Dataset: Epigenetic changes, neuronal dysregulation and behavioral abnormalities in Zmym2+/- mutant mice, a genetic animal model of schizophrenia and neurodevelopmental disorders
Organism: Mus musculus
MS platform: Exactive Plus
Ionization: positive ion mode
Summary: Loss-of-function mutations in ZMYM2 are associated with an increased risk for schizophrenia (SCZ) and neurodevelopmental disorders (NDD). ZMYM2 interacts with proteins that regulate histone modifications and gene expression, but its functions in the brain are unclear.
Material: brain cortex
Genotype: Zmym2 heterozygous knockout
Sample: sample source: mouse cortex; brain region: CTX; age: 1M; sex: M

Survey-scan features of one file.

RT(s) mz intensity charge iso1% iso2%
689 606.618 5.6e5 1 43 -
689 611.574 2.5e5 1 43 -
689 898.771 1.5e5 1 51 -
689 827.652 1.2e5 1 53 -
689 546.401 9.4e4 - - -
689 589.592 9.2e4 - - -
689 628.551 7.9e4 - - -
690 815.652 2.5e5 - - -
690 968.770 6.7e5 1 69 27
690 973.726 4.2e5 1 65 27
690 989.699 2.1e5 1 70 28
690 982.786 1.6e5 1 71 -
690 799.678 7.3e5 1 54 15
690 871.758 7.5e4 - - -
690 875.709 9.0e4 1 54 -
691 816.656 1.4e5 1 38 -
691 870.754 1.1e5 - - -
691 783.726 4.5e5 1 28 -
691 788.682 2.8e5 - - -
691 894.755 1.4e5 1 86 -
691 290.296 1.1e5 - - -
691 608.670 1.0e5 - - -
691 430.389 1.0e5 - - -
692 683.674 1.0e5 - - -
692 258.279 7.7e4 - - -
692 787.678 5.0e5 - - -
692 803.653 1.8e5 1 56 -
692 899.710 1.1e5 1 72 -
693 687.626 1.2e5 1 51 -
693 789.685 7.3e4 - - -
693 682.671 2.1e5 - - -
693 502.374 1.3e5 - - -
693 279.159 1.2e5 - - -
693 1032.835 2.8e5 1 72 23
695 949.725 2.7e5 1 73 26
695 965.699 1.3e5 1 66 -
695 944.770 4.6e5 1 67 24
695 958.786 9.7e4 1 74 -
696 896.770 2.0e5 1 69 -
696 832.739 1.5e5 1 67 -
